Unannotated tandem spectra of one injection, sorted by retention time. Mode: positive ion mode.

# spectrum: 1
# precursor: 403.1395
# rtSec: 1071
* 110.9951 [29.0]
* 119.0651 [43.3]
* 130.0647 [43.3]
* 132.0380 [27.4]
* 291.0358 [42.4]
* 324.9521 [42.7]
* 326.1388 [31.6]
* 359.1170 [43.3]
* 373.1955 [28.0]
* 384.1615 [28.3]
* 384.3015 [28.3]
* 385.1382 [74.6]
* 386.1549 [27.0]
* 401.2425 [100.0]
END

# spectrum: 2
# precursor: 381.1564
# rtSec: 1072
* 102.0542 [4.2]
* 106.0209 [3.8]
* 108.0433 [35.4]
* 109.0449 [3.5]
* 120.0427 [10.1]
* 126.0544 [17.1]
* 136.0377 [100.0]
* 137.0397 [7.2]
* 154.0523 [10.2]
* 279.1007 [7.7]
* 321.1425 [4.2]
* 333.2047 [4.5]
* 363.1521 [21.8]
* 379.1916 [4.1]
END

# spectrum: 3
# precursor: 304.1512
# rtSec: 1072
* 92.0451 [13.9]
* 94.0567 [9.3]
* 96.0756 [19.3]
* 113.1043 [38.5]
* 118.0651 [19.6]
* 120.0418 [100.0]
* 121.0416 [24.3]
* 123.0878 [6.6]
* 132.0428 [20.7]
* 141.0971 [47.1]
* 146.0620 [12.3]
* 162.0443 [8.8]
* 211.1070 [14.5]
* 286.1388 [7.8]
END

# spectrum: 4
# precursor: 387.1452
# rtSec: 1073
* 130.0487 [7.1]
* 136.9765 [19.0]
* 154.9857 [17.6]
* 172.9908 [20.1]
* 266.9785 [11.0]
* 308.9745 [100.0]
* 310.1595 [10.3]
* 310.9752 [13.1]
* 311.1703 [7.5]
* 326.9858 [15.4]
* 343.1210 [8.5]
* 369.1512 [8.3]
* 371.1756 [12.9]
* 385.1650 [8.7]
END

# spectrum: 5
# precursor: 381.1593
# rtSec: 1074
* 102.0489 [2.6]
* 106.0289 [2.5]
* 108.0422 [33.8]
* 109.0461 [3.2]
* 124.0388 [2.2]
* 126.0527 [18.9]
* 136.0376 [100.0]
* 137.0398 [7.0]
* 154.0494 [9.8]
* 237.0845 [2.1]
* 363.1529 [8.5]
END

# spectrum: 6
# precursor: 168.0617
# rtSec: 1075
* 94.0598 [36.8]
* 96.0356 [13.5]
* 98.0507 [29.7]
* 104.0417 [13.1]
* 105.0524 [12.0]
* 106.0583 [13.7]
* 109.0729 [16.5]
* 122.0561 [100.0]
* 123.0611 [25.9]
* 126.0537 [98.6]
* 138.0855 [22.1]
* 142.0543 [13.3]
* 150.0548 [67.7]
* 168.0580 [23.9]
END

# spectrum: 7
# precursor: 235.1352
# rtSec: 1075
* 91.0451 [70.4]
* 101.0532 [40.0]
* 103.0508 [40.7]
* 104.9412 [36.3]
* 105.0279 [74.1]
* 115.0449 [44.4]
* 120.0744 [37.0]
* 121.0596 [67.4]
* 122.0812 [37.8]
* 124.0352 [37.0]
* 130.0694 [100.0]
* 136.0318 [49.6]
* 158.0566 [45.9]
* 165.0823 [43.7]
END

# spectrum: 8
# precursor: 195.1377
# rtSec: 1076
* 91.0502 [50.7]
* 93.0626 [48.8]
* 95.0775 [24.7]
* 103.0490 [20.1]
* 105.0628 [20.7]
* 107.0781 [68.1]
* 108.0779 [17.0]
* 109.0959 [100.0]
* 110.1034 [15.0]
* 117.0652 [21.1]
* 121.0641 [46.8]
* 133.0971 [14.8]
* 135.1082 [19.2]
* 149.1300 [19.0]
END

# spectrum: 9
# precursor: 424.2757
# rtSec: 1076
* 99.0384 [3.0]
* 107.0653 [2.3]
* 132.0467 [2.3]
* 136.0314 [2.7]
* 154.0597 [3.4]
* 305.1235 [2.3]
* 347.1402 [2.6]
* 393.2417 [2.4]
* 405.1594 [2.4]
* 408.2496 [11.7]
* 409.2679 [3.5]
* 422.1530 [3.9]
* 422.2675 [5.1]
* 424.2793 [100.0]
END

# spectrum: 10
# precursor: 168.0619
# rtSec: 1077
* 93.0498 [4.8]
* 94.0574 [10.4]
* 96.0402 [40.2]
* 97.0417 [4.9]
* 98.0541 [4.6]
* 104.0463 [5.4]
* 112.0416 [4.6]
* 120.0346 [6.2]
* 122.0582 [68.0]
* 123.0602 [11.1]
* 126.0520 [100.0]
* 127.0566 [6.1]
* 150.0567 [53.8]
* 151.0579 [13.3]
END

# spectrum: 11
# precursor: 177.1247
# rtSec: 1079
* 91.0455 [23.6]
* 93.0603 [12.3]
* 94.0346 [9.9]
* 100.0722 [28.1]
* 100.9985 [100.0]
* 104.0616 [10.2]
* 105.0641 [10.4]
* 106.0751 [13.0]
* 117.0572 [22.7]
* 120.0415 [18.4]
* 121.0622 [33.1]
* 128.9589 [9.7]
* 131.0845 [21.3]
* 132.0445 [9.9]
END

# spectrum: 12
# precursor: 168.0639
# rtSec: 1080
* 94.0606 [29.2]
* 95.0570 [3.2]
* 96.0391 [32.5]
* 97.0429 [8.2]
* 105.0331 [2.4]
* 120.0415 [8.9]
* 121.0475 [2.3]
* 122.0575 [88.1]
* 123.0609 [15.0]
* 126.0525 [100.0]
* 127.0554 [9.8]
* 150.0544 [59.5]
* 151.0583 [8.8]
* 168.0657 [34.3]
END

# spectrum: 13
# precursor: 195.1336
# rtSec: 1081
* 91.0493 [45.9]
* 93.0683 [33.3]
* 95.0747 [23.0]
* 99.0418 [25.1]
* 107.0813 [79.2]
* 108.0689 [23.2]
* 109.0954 [100.0]
* 111.0480 [25.4]
* 115.0537 [28.1]
* 117.0663 [21.4]
* 120.0660 [26.8]
* 121.0630 [52.4]
* 135.1024 [24.3]
* 163.0325 [22.2]
END

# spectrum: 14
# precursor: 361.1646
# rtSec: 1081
* 108.0376 [35.4]
* 120.0401 [58.4]
* 130.0565 [35.8]
* 261.0818 [61.9]
* 284.1219 [67.3]
* 287.1492 [36.7]
* 299.1093 [36.7]
* 320.2434 [31.9]
* 341.1645 [43.8]
* 342.1942 [41.1]
* 343.1282 [45.1]
* 344.1633 [43.8]
* 345.0961 [31.4]
* 359.2413 [100.0]
END

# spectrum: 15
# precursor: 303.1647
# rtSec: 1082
* 94.0575 [31.6]
* 108.0755 [30.0]
* 113.0981 [29.2]
* 115.0488 [46.1]
* 118.0627 [66.4]
* 120.0433 [100.0]
* 121.0604 [51.0]
* 122.0818 [49.4]
* 123.0837 [38.5]
* 136.0980 [37.3]
* 261.1327 [36.0]
* 273.0912 [31.6]
* 277.1067 [30.8]
* 289.1177 [43.7]
END

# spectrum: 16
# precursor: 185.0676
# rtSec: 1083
* 103.0520 [52.3]
* 109.0896 [14.9]
* 112.1074 [12.6]
* 113.0353 [84.3]
* 114.0358 [33.1]
* 115.0533 [36.7]
* 117.0545 [15.4]
* 126.0355 [16.8]
* 128.0479 [22.2]
* 130.0629 [47.6]
* 133.0504 [15.9]
* 140.0507 [100.0]
* 167.0637 [24.4]
* 185.0677 [25.1]
END

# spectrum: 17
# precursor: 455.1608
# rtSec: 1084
* 108.0506 [11.0]
* 109.0578 [16.4]
* 122.0587 [21.7]
* 126.0560 [12.1]
* 136.0549 [12.5]
* 142.0625 [11.9]
* 168.0707 [10.9]
* 272.0859 [13.0]
* 306.1200 [100.0]
* 307.1133 [40.1]
* 318.0983 [10.7]
* 438.1351 [10.3]
* 439.1686 [12.2]
* 453.2086 [49.3]
END

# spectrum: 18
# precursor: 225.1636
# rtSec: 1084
* 94.0585 [11.7]
* 104.0521 [6.9]
* 106.0559 [10.9]
* 107.0628 [29.4]
* 108.0653 [12.0]
* 109.0748 [11.0]
* 121.0730 [100.0]
* 122.0810 [37.4]
* 123.0851 [14.2]
* 133.0763 [9.9]
* 134.0806 [11.2]
* 135.0880 [17.3]
* 165.1366 [7.4]
* 207.1461 [6.7]
END

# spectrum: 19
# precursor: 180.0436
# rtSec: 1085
* 91.0484 [17.4]
* 93.0600 [7.4]
* 100.0704 [4.0]
* 101.0011 [26.0]
* 103.0504 [12.0]
* 104.0570 [4.8]
* 109.0103 [7.9]
* 110.0081 [11.3]
* 111.0212 [4.8]
* 118.0597 [5.9]
* 121.0600 [100.0]
* 136.0222 [13.2]
* 137.0117 [9.0]
* 165.0224 [14.7]
END

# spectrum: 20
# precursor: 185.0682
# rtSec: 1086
* 103.0510 [37.3]
* 104.0454 [8.2]
* 113.0360 [97.7]
* 114.0330 [40.9]
* 115.0466 [36.6]
* 116.0514 [13.5]
* 126.0340 [20.2]
* 130.0633 [35.9]
* 140.0505 [100.0]
* 141.0473 [17.2]
* 157.0709 [8.7]
* 166.0475 [13.6]
* 168.0541 [5.6]
* 185.0699 [22.1]
END

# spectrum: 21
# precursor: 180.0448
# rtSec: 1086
* 91.0477 [10.4]
* 92.0483 [9.8]
* 93.0603 [7.5]
* 100.9951 [25.2]
* 103.0487 [27.3]
* 104.0413 [11.6]
* 109.0048 [14.6]
* 117.0519 [6.7]
* 121.0615 [100.0]
* 122.0593 [9.5]
* 136.0200 [25.5]
* 146.0612 [7.0]
* 165.0173 [7.4]
* 180.0451 [29.3]
END

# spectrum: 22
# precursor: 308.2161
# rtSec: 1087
* 94.0588 [15.5]
* 95.0657 [4.1]
* 105.0341 [27.2]
* 120.0488 [5.6]
* 122.0580 [100.0]
* 123.0652 [37.8]
* 136.0745 [38.0]
* 137.0818 [10.3]
* 149.0811 [5.3]
* 154.9830 [5.3]
* 262.2209 [6.5]
* 290.2075 [71.8]
* 291.2136 [12.6]
* 306.1610 [4.6]
END

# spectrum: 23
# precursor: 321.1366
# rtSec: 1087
* 104.0465 [7.8]
* 120.0448 [16.8]
* 129.0386 [3.9]
* 130.0311 [13.7]
* 131.0597 [8.1]
* 132.0441 [33.9]
* 134.0583 [6.0]
* 144.0764 [4.1]
* 147.0553 [100.0]
* 148.0521 [11.0]
* 249.0856 [20.6]
* 250.0816 [5.8]
* 275.0858 [7.0]
* 305.1528 [5.0]
END

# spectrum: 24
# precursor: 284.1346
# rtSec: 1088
* 91.0474 [3.1]
* 103.0521 [11.9]
* 115.0602 [4.3]
* 117.0578 [2.8]
* 118.0617 [2.5]
* 119.0410 [2.2]
* 128.0503 [2.6]
* 130.0629 [100.0]
* 131.0696 [9.9]
* 132.0744 [4.4]
* 134.0673 [4.0]
* 264.1071 [2.1]
* 265.1151 [3.0]
* 284.1353 [13.0]
END

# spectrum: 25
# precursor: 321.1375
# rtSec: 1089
* 105.0649 [2.6]
* 120.0454 [11.0]
* 129.0444 [5.0]
* 130.0314 [8.7]
* 131.0602 [4.9]
* 132.0420 [18.1]
* 134.0538 [3.3]
* 147.0559 [55.3]
* 148.0539 [11.5]
* 205.0521 [2.0]
* 249.0861 [13.1]
* 250.0833 [4.4]
* 275.0809 [2.3]
* 321.1417 [100.0]
END

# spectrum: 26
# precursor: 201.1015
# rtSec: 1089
* 91.0479 [78.5]
* 104.0506 [33.8]
* 105.0626 [39.2]
* 107.0440 [52.3]
* 115.0514 [49.3]
* 117.0583 [39.2]
* 119.0424 [61.5]
* 120.0418 [53.1]
* 121.0581 [37.2]
* 130.0572 [46.8]
* 131.0683 [42.8]
* 133.0556 [42.2]
* 160.0756 [30.2]
* 201.1053 [100.0]
END

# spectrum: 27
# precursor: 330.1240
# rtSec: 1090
* 94.0583 [54.3]
* 105.0695 [43.0]
* 130.0591 [32.3]
* 133.0979 [79.6]
* 134.0955 [100.0]
* 135.1059 [20.1]
* 169.0980 [37.1]
* 184.1297 [28.0]
* 299.1448 [18.9]
* 300.1616 [22.2]
* 301.1649 [92.8]
* 302.1680 [19.4]
* 312.1212 [39.1]
* 315.1808 [46.7]
END

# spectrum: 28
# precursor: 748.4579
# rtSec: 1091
* 316.1577 [2.9]
* 337.2174 [2.3]
* 361.1682 [1.2]
* 391.1678 [2.1]
* 401.1292 [1.3]
* 411.2068 [2.5]
* 412.1869 [1.3]
* 430.1904 [1.4]
* 431.1484 [1.8]
* 447.2195 [1.2]
* 455.1574 [2.6]
* 488.1384 [1.3]
* 746.3016 [1.5]
* 748.4626 [100.0]
END

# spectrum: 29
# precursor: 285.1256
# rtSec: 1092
* 95.0039 [7.4]
* 103.0524 [21.3]
* 105.0617 [11.0]
* 107.0725 [5.7]
* 109.0761 [5.4]
* 110.0859 [5.1]
* 113.0585 [5.8]
* 119.0431 [5.7]
* 130.0626 [100.0]
* 131.0620 [23.2]
* 132.0683 [11.1]
* 137.0739 [6.4]
* 265.1158 [8.4]
* 285.1264 [75.6]
END

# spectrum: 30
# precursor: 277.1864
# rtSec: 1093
* 92.0429 [14.9]
* 103.0495 [12.5]
* 104.0462 [67.3]
* 105.0626 [14.1]
* 119.0480 [19.9]
* 120.0402 [52.2]
* 129.0453 [20.5]
* 130.0349 [34.6]
* 132.0527 [12.7]
* 133.0607 [10.7]
* 147.0537 [100.0]
* 203.1208 [23.7]
* 259.1795 [15.9]
* 260.1783 [10.7]
END

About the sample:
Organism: Streptomyces
MS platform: GCT
Sample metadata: material: bacterial culture isolated from marine sponge; setting: marine sponge-associated
Data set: Streptomyces from around Sabang island
MassIVE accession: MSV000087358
